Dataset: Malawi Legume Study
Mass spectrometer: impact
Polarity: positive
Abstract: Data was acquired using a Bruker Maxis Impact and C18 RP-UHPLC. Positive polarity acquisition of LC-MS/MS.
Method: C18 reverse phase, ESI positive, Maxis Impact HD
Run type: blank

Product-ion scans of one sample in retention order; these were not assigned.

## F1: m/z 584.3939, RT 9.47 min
{157.125, 19%} | {195.969, 36%} | {213.981, 16%}
{235.970, 18%} | {253.932, 16%} | {263.967, 19%}
{368.949, 16%} | {399.931, 23%} | {494.900, 18%}
{559.358, 16%} | {582.290, 15%} | {582.368, 100%}
{582.867, 77%} | {584.391, 74%}

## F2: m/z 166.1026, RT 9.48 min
{84.044, 5%} | {124.087, 100%} | {125.071, 7%}
{125.089, 14%} | {148.086, 13%}

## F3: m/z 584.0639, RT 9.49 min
{99.081, 15%} | {193.082, 16%} | {195.966, 28%}
{226.948, 14%} | {235.963, 22%} | {263.959, 14%}
{273.211, 17%} | {331.941, 24%} | {386.955, 12%}
{487.317, 14%} | {536.895, 18%} | {556.557, 15%}
{582.371, 81%} | {584.067, 100%}

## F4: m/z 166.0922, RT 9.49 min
{83.058, 4%} | {84.045, 5%} | {107.060, 4%}
{124.087, 100%} | {125.079, 10%} | {125.086, 11%}
{126.066, 3%} | {148.087, 4%} | {149.083, 2%}

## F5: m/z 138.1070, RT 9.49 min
{95.057, 4%} | {96.066, 7%} | {98.061, 5%}
{123.081, 6%} | {138.104, 100%}

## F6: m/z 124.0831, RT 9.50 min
{83.060, 1%} | {124.087, 100%}

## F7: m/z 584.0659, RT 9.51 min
{133.033, 13%} | {213.985, 20%} | {263.957, 25%}
{293.204, 18%} | {300.948, 19%} | {331.949, 20%}
{368.956, 13%} | {399.926, 15%} | {426.897, 14%}
{467.927, 13%} | {494.904, 30%} | {581.285, 18%}
{582.363, 100%} | {584.059, 24%}

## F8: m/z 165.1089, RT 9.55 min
{81.042, 3%} | {83.059, 2%} | {84.044, 6%}
{107.058, 8%} | {119.978, 3%} | {124.087, 100%}
{125.075, 6%} | {126.070, 3%} | {146.068, 2%}
{147.092, 2%} | {148.089, 7%} | {165.113, 34%}

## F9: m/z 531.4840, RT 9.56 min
{90.973, 16%} | {137.059, 13%} | {158.965, 25%}
{162.064, 12%} | {195.964, 13%} | {226.951, 65%}
{263.958, 26%} | {270.980, 13%} | {297.012, 12%}
{316.080, 14%} | {365.137, 14%} | {399.934, 16%}
{529.358, 18%} | {531.488, 100%}

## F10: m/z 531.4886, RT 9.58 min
{90.976, 5%} | {158.964, 11%} | {190.018, 5%}
{195.970, 4%} | {216.927, 4%} | {226.951, 70%}
{239.148, 4%} | {258.890, 4%} | {330.108, 5%}
{369.950, 4%} | {385.246, 4%} | {443.252, 4%}
{496.337, 5%} | {531.485, 100%}

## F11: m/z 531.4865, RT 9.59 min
{90.976, 4%} | {158.965, 6%} | {216.922, 1%}
{226.909, 2%} | {226.956, 11%} | {239.981, 1%}
{259.002, 2%} | {318.710, 1%} | {368.951, 2%}
{436.941, 3%} | {465.259, 1%} | {529.245, 1%}
{529.379, 4%} | {531.487, 100%}

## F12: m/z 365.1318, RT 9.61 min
{90.977, 16%} | {107.056, 2%} | {132.963, 3%}
{158.965, 20%} | {219.021, 2%} | {219.053, 2%}
{226.953, 19%} | {227.061, 2%} | {243.101, 2%}
{278.967, 3%} | {298.980, 3%} | {363.104, 3%}
{363.273, 2%} | {365.136, 100%}

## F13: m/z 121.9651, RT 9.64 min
{82.055, 4%} | {96.083, 4%} | {98.947, 4%}
{103.958, 4%} | {121.966, 100%}

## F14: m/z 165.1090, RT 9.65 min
{124.088, 100%} | {125.080, 6%} | {148.087, 8%}
{149.091, 3%} | {165.112, 27%}

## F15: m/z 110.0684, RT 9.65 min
{93.047, 6%} | {96.009, 9%} | {97.004, 9%}
{110.072, 100%}

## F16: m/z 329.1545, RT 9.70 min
{90.976, 13%} | {105.007, 6%} | {124.090, 4%}
{149.059, 12%} | {158.964, 20%} | {161.974, 4%}
{172.045, 4%} | {213.139, 4%} | {218.111, 4%}
{255.116, 5%} | {283.151, 9%} | {327.156, 4%}
{327.206, 6%} | {329.159, 100%}

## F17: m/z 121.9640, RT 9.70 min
{81.951, 6%} | {82.058, 7%} | {83.058, 11%}
{121.966, 100%}

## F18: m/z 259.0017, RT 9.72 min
{83.048, 14%} | {87.977, 42%} | {90.976, 100%}
{104.009, 35%} | {105.003, 23%} | {147.018, 36%}
{161.098, 16%} | {188.080, 16%} | {189.989, 20%}
{190.013, 14%} | {191.021, 23%} | {201.080, 25%}
{219.129, 18%} | {243.087, 15%}

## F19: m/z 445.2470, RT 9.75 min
{87.972, 7%} | {101.067, 10%} | {191.013, 7%}
{195.971, 13%} | {197.072, 10%} | {213.985, 7%}
{226.946, 10%} | {258.150, 8%} | {331.949, 10%}
{399.231, 17%} | {443.194, 14%} | {443.248, 15%}
{443.333, 80%} | {445.243, 100%}

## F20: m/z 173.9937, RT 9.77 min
{87.978, 55%} | {102.091, 69%} | {134.081, 97%}
{144.079, 100%} | {161.102, 93%}

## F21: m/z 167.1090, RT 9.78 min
{80.950, 4%} | {83.059, 4%} | {84.043, 7%}
{109.043, 4%} | {124.087, 100%} | {125.074, 5%}
{125.089, 8%} | {126.071, 4%} | {126.102, 7%}
{138.105, 5%} | {149.079, 4%} | {150.062, 5%}
{150.104, 4%} | {151.008, 15%}

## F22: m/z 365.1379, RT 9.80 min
{80.948, 4%} | {90.977, 17%} | {91.979, 2%}
{123.073, 2%} | {151.984, 2%} | {158.959, 9%}
{170.032, 2%} | {184.890, 4%} | {219.056, 2%}
{226.950, 22%} | {237.097, 3%} | {307.222, 3%}
{363.210, 2%} | {365.136, 100%}

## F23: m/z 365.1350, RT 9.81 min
{90.977, 11%} | {124.050, 2%} | {158.965, 15%}
{159.971, 3%} | {162.997, 3%} | {174.031, 2%}
{218.901, 2%} | {226.952, 23%} | {252.868, 2%}
{298.985, 3%} | {319.066, 3%} | {363.121, 3%}
{363.217, 3%} | {365.136, 100%}

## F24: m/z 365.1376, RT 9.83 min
{90.976, 15%} | {104.991, 1%} | {158.962, 10%}
{226.952, 16%} | {230.985, 2%} | {231.060, 2%}
{252.877, 2%} | {294.940, 1%} | {295.896, 2%}
{298.971, 2%} | {347.226, 1%} | {363.190, 2%}
{363.209, 2%} | {365.136, 100%}

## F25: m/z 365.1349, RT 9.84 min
{90.976, 15%} | {91.980, 2%} | {137.058, 2%}
{158.967, 8%} | {163.072, 3%} | {226.953, 16%}
{227.953, 3%} | {240.089, 2%} | {252.899, 2%}
{255.020, 2%} | {295.899, 2%} | {305.168, 2%}
{363.142, 2%} | {365.136, 100%}

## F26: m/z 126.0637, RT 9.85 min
{84.035, 8%} | {85.074, 11%} | {124.088, 19%}
{126.066, 100%}

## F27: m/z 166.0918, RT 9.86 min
{81.043, 5%} | {83.058, 2%} | {84.040, 3%}
{107.058, 2%} | {124.087, 100%} | {125.080, 12%}
{126.072, 5%} | {148.087, 7%} | {151.013, 4%}
{151.089, 2%}

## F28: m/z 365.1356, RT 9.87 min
{90.953, 2%} | {90.977, 15%} | {158.964, 18%}
{220.009, 2%} | {223.090, 2%} | {226.953, 17%}
{231.109, 3%} | {233.028, 3%} | {237.036, 2%}
{296.997, 3%} | {298.972, 2%} | {363.154, 2%}
{363.180, 3%} | {365.135, 100%}

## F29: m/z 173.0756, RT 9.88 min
{130.045, 7%} | {134.074, 5%} | {145.074, 6%}
{173.078, 100%}

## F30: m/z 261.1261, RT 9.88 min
{87.976, 20%} | {90.977, 94%} | {126.027, 94%}
{132.983, 22%} | {158.963, 100%} | {169.082, 25%}
{177.090, 30%} | {191.010, 28%} | {203.108, 19%}
{210.913, 33%} | {217.118, 20%} | {219.064, 19%}
{238.886, 25%} | {259.160, 26%}

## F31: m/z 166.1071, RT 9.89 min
{83.062, 4%} | {84.045, 13%} | {124.087, 100%}
{125.081, 15%} | {148.087, 3%} | {149.078, 3%}

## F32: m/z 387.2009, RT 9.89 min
{80.948, 10%} | {82.948, 5%} | {90.974, 6%}
{168.036, 6%} | {169.034, 8%} | {183.066, 5%}
{191.020, 4%} | {218.923, 6%} | {249.000, 5%}
{341.129, 4%} | {341.193, 16%} | {344.167, 4%}
{385.258, 25%} | {387.201, 100%}

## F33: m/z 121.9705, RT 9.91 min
{80.943, 6%} | {82.064, 5%} | {95.059, 10%}
{121.967, 100%}

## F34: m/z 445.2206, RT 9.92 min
{87.977, 6%} | {152.961, 7%} | {158.966, 9%}
{193.996, 6%} | {195.973, 14%} | {216.920, 7%}
{226.952, 10%} | {263.963, 13%} | {313.138, 7%}
{318.100, 6%} | {369.201, 6%} | {443.221, 23%}
{443.293, 10%} | {443.337, 100%}

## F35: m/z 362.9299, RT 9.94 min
{90.977, 70%} | {122.920, 8%} | {158.965, 48%}
{181.087, 10%} | {226.871, 8%} | {226.951, 100%}
{229.006, 6%} | {259.985, 7%} | {275.128, 6%}
{293.135, 6%} | {297.964, 5%} | {343.197, 5%}
{361.151, 10%} | {361.197, 6%}

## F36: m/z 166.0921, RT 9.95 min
{107.062, 4%} | {124.046, 2%} | {124.087, 100%}
{125.072, 5%} | {125.090, 12%} | {148.086, 9%}

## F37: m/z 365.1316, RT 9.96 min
{90.977, 12%} | {123.085, 2%} | {153.071, 2%}
{158.965, 8%} | {163.001, 1%} | {163.031, 2%}
{183.064, 1%} | {226.953, 19%} | {243.101, 2%}
{297.126, 2%} | {303.155, 2%} | {363.184, 2%}
{363.209, 3%} | {365.137, 100%}

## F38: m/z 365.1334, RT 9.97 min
{87.975, 2%} | {90.976, 19%} | {158.963, 9%}
{181.085, 4%} | {226.952, 23%} | {232.099, 2%}
{243.097, 4%} | {256.979, 2%} | {267.111, 2%}
{295.987, 2%} | {298.933, 2%} | {363.135, 2%}
{363.193, 2%} | {365.135, 100%}

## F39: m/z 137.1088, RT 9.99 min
{97.073, 7%} | {119.059, 7%} | {120.076, 3%}
{121.069, 5%} | {137.108, 100%}

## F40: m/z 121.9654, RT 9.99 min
{82.938, 7%} | {105.072, 6%} | {121.965, 100%}

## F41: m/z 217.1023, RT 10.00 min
{80.947, 29%} | {82.948, 4%} | {90.978, 15%}
{134.070, 3%} | {148.007, 3%} | {148.943, 3%}
{155.082, 3%} | {159.092, 3%} | {177.114, 3%}
{178.110, 3%} | {189.092, 3%} | {191.131, 3%}
{215.138, 4%} | {217.103, 100%}

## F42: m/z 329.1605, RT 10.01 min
{90.977, 32%} | {104.005, 6%} | {121.060, 6%}
{124.088, 15%} | {148.087, 6%} | {158.963, 19%}
{160.968, 7%} | {172.993, 7%} | {181.085, 8%}
{183.064, 6%} | {207.126, 16%} | {221.062, 7%}
{283.153, 9%} | {329.158, 100%}

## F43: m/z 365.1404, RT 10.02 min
{87.977, 2%} | {90.976, 16%} | {133.035, 2%}
{151.102, 2%} | {158.965, 14%} | {188.006, 2%}
{215.915, 2%} | {226.922, 2%} | {226.951, 21%}
{227.958, 4%} | {296.984, 3%} | {299.924, 2%}
{363.170, 5%} | {365.136, 100%}

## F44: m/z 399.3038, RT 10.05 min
{107.964, 6%} | {123.041, 6%} | {209.084, 4%}
{221.078, 5%} | {223.065, 4%} | {228.955, 4%}
{255.171, 4%} | {271.121, 4%} | {318.850, 5%}
{330.999, 4%} | {397.188, 4%} | {397.235, 6%}
{397.301, 16%} | {399.308, 100%}

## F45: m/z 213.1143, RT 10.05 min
{114.127, 5%} | {132.058, 6%} | {150.032, 7%}
{152.994, 7%} | {155.113, 6%} | {171.113, 6%}
{199.124, 5%} | {202.034, 5%} | {213.111, 100%}

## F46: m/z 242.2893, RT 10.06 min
{85.091, 36%} | {87.979, 47%} | {90.976, 76%}
{96.034, 55%} | {107.965, 73%} | {170.076, 58%}
{172.119, 35%} | {173.988, 100%} | {175.097, 47%}
{175.961, 60%} | {185.108, 53%} | {195.971, 96%}
{203.945, 47%} | {222.123, 44%}

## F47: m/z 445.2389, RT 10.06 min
{90.976, 9%} | {171.042, 9%} | {191.076, 11%}
{195.972, 10%} | {263.961, 16%} | {311.929, 10%}
{331.943, 16%} | {399.253, 25%} | {399.941, 15%}
{443.193, 11%} | {443.226, 25%} | {443.291, 32%}
{443.334, 84%} | {445.236, 100%}

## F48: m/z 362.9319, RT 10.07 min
{87.975, 5%} | {90.976, 69%} | {126.024, 8%}
{158.963, 30%} | {190.971, 4%} | {226.893, 5%}
{226.917, 7%} | {226.952, 100%} | {227.952, 10%}
{251.157, 6%} | {294.880, 5%} | {361.116, 6%}
{361.148, 20%} | {361.262, 6%}

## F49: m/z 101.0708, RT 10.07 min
{83.086, 7%} | {101.071, 100%}

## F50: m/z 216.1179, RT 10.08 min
{80.946, 40%} | {90.976, 100%} | {110.086, 33%}
{131.045, 33%} | {148.015, 29%} | {190.101, 22%}
{201.099, 22%}

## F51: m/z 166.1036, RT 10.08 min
{83.061, 3%} | {84.046, 4%} | {108.062, 2%}
{124.088, 100%} | {125.074, 9%} | {148.086, 15%}
{149.077, 5%} | {151.016, 4%}

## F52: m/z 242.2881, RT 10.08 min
{80.945, 7%} | {90.976, 13%} | {107.966, 10%}
{149.072, 8%} | {175.029, 5%} | {184.989, 8%}
{195.972, 4%} | {198.107, 6%} | {213.983, 4%}
{215.118, 7%} | {242.285, 100%}

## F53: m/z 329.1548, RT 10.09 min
{90.977, 21%} | {132.994, 6%} | {135.001, 6%}
{149.044, 6%} | {158.963, 12%} | {165.052, 6%}
{184.984, 9%} | {191.017, 14%} | {197.078, 7%}
{207.124, 9%} | {255.121, 7%} | {270.993, 6%}
{327.139, 5%} | {329.155, 100%}

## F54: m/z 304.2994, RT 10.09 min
{90.977, 35%} | {99.024, 13%} | {113.060, 10%}
{148.010, 16%} | {155.965, 17%} | {168.037, 17%}
{170.027, 16%} | {190.020, 28%} | {197.080, 14%}
{210.955, 12%} | {215.007, 10%} | {243.097, 11%}
{258.012, 12%} | {304.295, 100%}

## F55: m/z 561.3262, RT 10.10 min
{158.962, 17%} | {195.973, 10%} | {216.922, 8%}
{226.955, 15%} | {235.963, 9%} | {270.988, 8%}
{290.971, 7%} | {331.193, 7%} | {385.870, 9%}
{510.006, 7%} | {559.310, 11%} | {559.375, 100%}
{559.518, 54%} | {561.325, 94%}

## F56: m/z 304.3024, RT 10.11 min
{87.977, 7%} | {151.014, 9%} | {155.964, 10%}
{168.035, 7%} | {169.038, 7%} | {170.027, 17%}
{178.100, 6%} | {190.020, 28%} | {191.014, 13%}
{231.173, 8%} | {240.982, 6%} | {258.004, 8%}
{302.168, 7%} | {304.301, 100%}

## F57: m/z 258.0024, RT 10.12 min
{87.976, 34%} | {90.976, 100%} | {104.007, 27%}
{109.008, 10%} | {120.987, 17%} | {123.022, 8%}
{123.939, 10%} | {148.007, 20%} | {155.969, 15%}
{190.020, 38%} | {190.968, 11%} | {191.020, 12%}
{197.136, 12%} | {256.266, 17%}

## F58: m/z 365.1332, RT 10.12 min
{90.977, 16%} | {147.010, 2%} | {158.965, 10%}
{170.031, 2%} | {201.018, 2%} | {226.953, 22%}
{230.944, 2%} | {230.991, 2%} | {231.060, 2%}
{266.161, 2%} | {305.190, 2%} | {363.158, 3%}
{363.256, 2%} | {365.137, 100%}

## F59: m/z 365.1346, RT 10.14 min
{90.978, 10%} | {139.917, 3%} | {147.011, 2%}
{158.965, 10%} | {163.006, 2%} | {193.071, 3%}
{204.799, 3%} | {216.107, 2%} | {226.953, 18%}
{228.958, 4%} | {233.033, 3%} | {363.179, 2%}
{363.225, 2%} | {365.137, 100%}

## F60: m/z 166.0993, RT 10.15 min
{81.044, 2%} | {83.057, 8%} | {84.042, 3%}
{90.120, 3%} | {109.084, 2%} | {124.087, 100%}
{125.072, 10%} | {125.085, 9%} | {148.087, 10%}
{150.068, 6%} | {166.099, 100%}

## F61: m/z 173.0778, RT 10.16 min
{130.061, 18%} | {157.072, 8%} | {173.078, 100%}

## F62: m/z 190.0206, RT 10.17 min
{87.977, 32%} | {104.008, 100%} | {105.002, 8%}
{106.904, 7%} | {111.091, 6%} | {122.012, 8%}
{122.074, 5%} | {125.068, 6%} | {134.056, 6%}
{146.071, 7%} | {147.017, 19%} | {147.054, 6%}
{148.011, 8%} | {173.025, 7%}

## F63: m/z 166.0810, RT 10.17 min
{83.058, 4%} | {84.044, 3%} | {107.060, 3%}
{124.087, 100%} | {125.068, 5%} | {125.087, 7%}
{137.107, 2%} | {148.085, 10%}

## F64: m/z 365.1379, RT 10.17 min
{90.977, 19%} | {128.935, 2%} | {129.989, 2%}
{158.964, 16%} | {199.060, 2%} | {226.951, 15%}
{233.031, 3%} | {243.091, 5%} | {277.147, 2%}
{283.146, 2%} | {298.973, 3%} | {299.129, 2%}
{319.151, 2%} | {365.137, 100%}

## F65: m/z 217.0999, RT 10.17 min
{80.947, 60%} | {82.942, 25%} | {90.976, 100%}
{136.087, 16%} | {138.090, 17%} | {145.106, 18%}
{148.931, 19%} | {161.091, 24%} | {174.105, 26%}
{176.114, 28%} | {178.131, 24%} | {200.117, 26%}
{201.096, 17%} | {202.133, 17%}

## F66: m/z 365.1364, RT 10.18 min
{90.977, 19%} | {158.962, 9%} | {159.962, 2%}
{160.974, 2%} | {223.092, 2%} | {226.951, 18%}
{228.958, 3%} | {230.983, 2%} | {253.933, 2%}
{296.999, 1%} | {322.973, 2%} | {329.690, 2%}
{345.111, 2%} | {365.136, 100%}

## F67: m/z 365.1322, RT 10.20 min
{90.977, 9%} | {91.980, 2%} | {151.073, 1%}
{158.965, 10%} | {159.950, 2%} | {187.133, 2%}
{201.116, 1%} | {226.955, 21%} | {229.098, 2%}
{231.055, 1%} | {238.119, 2%} | {298.980, 2%}
{363.211, 5%} | {365.135, 100%}

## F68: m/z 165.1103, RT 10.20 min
{83.058, 4%} | {99.004, 4%} | {107.060, 2%}
{108.066, 3%} | {122.093, 2%} | {123.073, 4%}
{123.090, 6%} | {124.087, 100%} | {125.074, 12%}
{138.063, 3%} | {147.086, 2%} | {148.035, 2%}
{148.087, 13%} | {165.110, 41%}

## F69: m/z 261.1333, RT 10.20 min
{90.976, 61%} | {126.030, 100%} | {128.061, 26%}
{138.101, 31%} | {155.067, 35%} | {158.961, 82%}
{164.114, 33%} | {172.984, 33%} | {179.163, 38%}
{194.041, 26%} | {202.102, 29%} | {213.979, 29%}
{222.055, 32%} | {244.131, 38%}

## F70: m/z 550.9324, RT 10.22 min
{169.039, 48%} | {208.067, 66%} | {211.094, 44%}
{231.057, 56%} | {249.145, 52%} | {258.996, 44%}
{272.990, 47%} | {298.347, 77%} | {303.003, 44%}
{386.958, 58%} | {436.945, 59%} | {504.932, 61%}
{547.351, 50%} | {547.864, 100%}

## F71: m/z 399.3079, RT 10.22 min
{121.048, 6%} | {147.021, 6%} | {184.889, 7%}
{195.983, 11%} | {197.076, 7%} | {226.948, 14%}
{233.026, 8%} | {331.948, 6%} | {338.119, 6%}
{397.142, 6%} | {397.173, 6%} | {397.246, 10%}
{397.301, 6%} | {399.308, 100%}

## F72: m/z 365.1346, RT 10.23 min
{90.976, 21%} | {104.009, 3%} | {104.996, 3%}
{158.965, 21%} | {167.057, 3%} | {172.974, 2%}
{209.078, 2%} | {226.953, 26%} | {227.955, 3%}
{228.976, 3%} | {263.950, 3%} | {363.179, 3%}
{363.247, 3%} | {365.135, 100%}

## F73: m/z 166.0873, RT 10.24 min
{83.061, 5%} | {84.044, 6%} | {108.041, 2%}
{108.062, 3%} | {109.941, 3%} | {113.010, 3%}
{120.056, 2%} | {123.093, 4%} | {124.086, 100%}
{125.051, 2%} | {125.085, 15%} | {147.095, 2%}
{148.085, 6%} | {148.113, 2%}

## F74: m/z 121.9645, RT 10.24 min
{83.062, 8%} | {121.965, 100%}

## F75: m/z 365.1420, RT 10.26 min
{90.977, 90%} | {119.007, 9%} | {120.060, 8%}
{158.964, 44%} | {159.114, 8%} | {159.966, 9%}
{207.108, 10%} | {226.952, 100%} | {229.043, 10%}
{231.096, 9%} | {243.101, 15%} | {322.230, 12%}
{363.175, 17%} | {363.207, 9%}

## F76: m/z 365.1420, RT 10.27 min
{90.977, 100%} | {158.964, 69%} | {162.999, 19%}
{213.929, 10%} | {226.952, 83%} | {227.956, 24%}
{230.009, 10%} | {231.058, 10%} | {237.118, 10%}
{241.109, 10%} | {243.098, 25%} | {307.153, 12%}
{363.178, 20%} | {363.296, 12%}

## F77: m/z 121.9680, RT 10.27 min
{83.061, 5%} | {121.965, 100%}

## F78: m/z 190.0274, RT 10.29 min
{87.978, 35%} | {104.008, 100%} | {105.004, 31%}
{108.901, 6%} | {122.003, 6%} | {122.095, 7%}
{130.018, 6%} | {136.097, 5%} | {147.012, 17%}
{147.050, 7%} | {148.091, 6%} | {150.050, 5%}
{172.083, 5%} | {174.104, 8%}

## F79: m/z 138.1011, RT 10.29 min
{80.050, 5%} | {84.085, 6%} | {97.075, 4%}
{110.080, 4%} | {127.050, 6%} | {132.083, 6%}
{138.103, 100%}

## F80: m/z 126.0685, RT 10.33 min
{83.060, 31%} | {84.054, 27%} | {104.998, 17%}
{116.972, 14%} | {124.086, 55%} | {126.065, 100%}

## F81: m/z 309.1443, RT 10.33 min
{90.977, 31%} | {107.966, 53%} | {109.101, 21%}
{158.971, 32%} | {172.983, 21%} | {174.060, 21%}
{221.017, 30%} | {221.120, 34%} | {239.090, 23%}
{263.955, 25%} | {265.129, 23%} | {270.282, 54%}
{307.148, 100%} | {307.230, 20%}

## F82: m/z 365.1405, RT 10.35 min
{90.976, 17%} | {91.983, 2%} | {152.966, 3%}
{158.965, 9%} | {160.000, 2%} | {162.998, 4%}
{226.952, 26%} | {230.975, 2%} | {238.995, 3%}
{249.149, 2%} | {305.253, 2%} | {317.870, 2%}
{363.179, 3%} | {365.136, 100%}

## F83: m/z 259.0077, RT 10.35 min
{87.975, 100%} | {90.976, 95%} | {104.010, 47%}
{124.083, 26%} | {126.025, 28%} | {147.016, 24%}
{148.009, 36%} | {149.104, 25%} | {155.969, 29%}
{190.020, 50%} | {190.971, 25%} | {192.028, 29%}
{215.105, 27%} | {217.127, 35%}

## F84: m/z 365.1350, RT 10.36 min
{90.976, 17%} | {158.964, 20%} | {202.056, 2%}
{207.114, 2%} | {213.983, 2%} | {226.951, 33%}
{227.951, 4%} | {237.101, 2%} | {295.888, 2%}
{319.228, 2%} | {327.158, 2%} | {363.160, 6%}
{363.193, 4%} | {365.135, 100%}

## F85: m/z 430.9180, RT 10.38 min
{90.978, 33%} | {135.002, 6%} | {158.964, 39%}
{193.071, 5%} | {226.953, 100%} | {235.957, 6%}
{236.121, 6%} | {331.194, 6%} | {362.921, 7%}
{364.203, 6%} | {428.318, 8%} | {429.141, 7%}
{429.283, 23%} | {429.328, 14%}

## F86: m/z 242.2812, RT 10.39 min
{85.101, 5%} | {135.095, 7%} | {136.095, 9%}
{152.971, 10%} | {168.085, 8%} | {173.985, 5%}
{174.018, 6%} | {176.076, 9%} | {183.998, 4%}
{184.086, 6%} | {203.114, 5%} | {213.978, 8%}
{220.013, 5%} | {242.283, 100%}

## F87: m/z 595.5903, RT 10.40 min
{87.977, 12%} | {191.015, 11%} | {195.966, 14%}
{226.950, 49%} | {235.967, 36%} | {263.959, 27%}
{300.949, 10%} | {331.944, 24%} | {362.927, 12%}
{368.954, 51%} | {399.935, 17%} | {440.955, 11%}
{504.927, 100%} | {595.587, 11%}

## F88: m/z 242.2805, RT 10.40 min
{90.975, 100%} | {100.120, 41%} | {107.951, 35%}
{107.968, 61%} | {152.965, 32%} | {172.100, 48%}
{175.035, 30%} | {195.969, 68%} | {203.089, 44%}
{213.977, 67%} | {214.102, 41%} | {220.012, 41%}
{222.975, 48%}

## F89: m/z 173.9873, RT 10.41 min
{106.949, 75%} | {107.965, 100%} | {117.056, 86%}
{120.081, 86%} | {135.053, 64%} | {158.075, 71%}
{173.990, 100%}

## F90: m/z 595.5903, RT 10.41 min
{101.072, 15%} | {195.971, 41%} | {226.949, 43%}
{235.961, 16%} | {263.956, 27%} | {295.895, 13%}
{331.945, 20%} | {362.928, 12%} | {368.960, 24%}
{386.968, 14%} | {408.942, 15%} | {436.936, 29%}
{504.926, 100%} | {505.932, 16%}

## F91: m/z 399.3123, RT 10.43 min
{148.007, 5%} | {189.049, 4%} | {195.965, 7%}
{197.076, 3%} | {205.109, 3%} | {209.058, 4%}
{232.075, 4%} | {311.289, 3%} | {322.935, 3%}
{351.973, 4%} | {397.182, 10%} | {397.208, 7%}
{397.296, 11%} | {399.307, 100%}
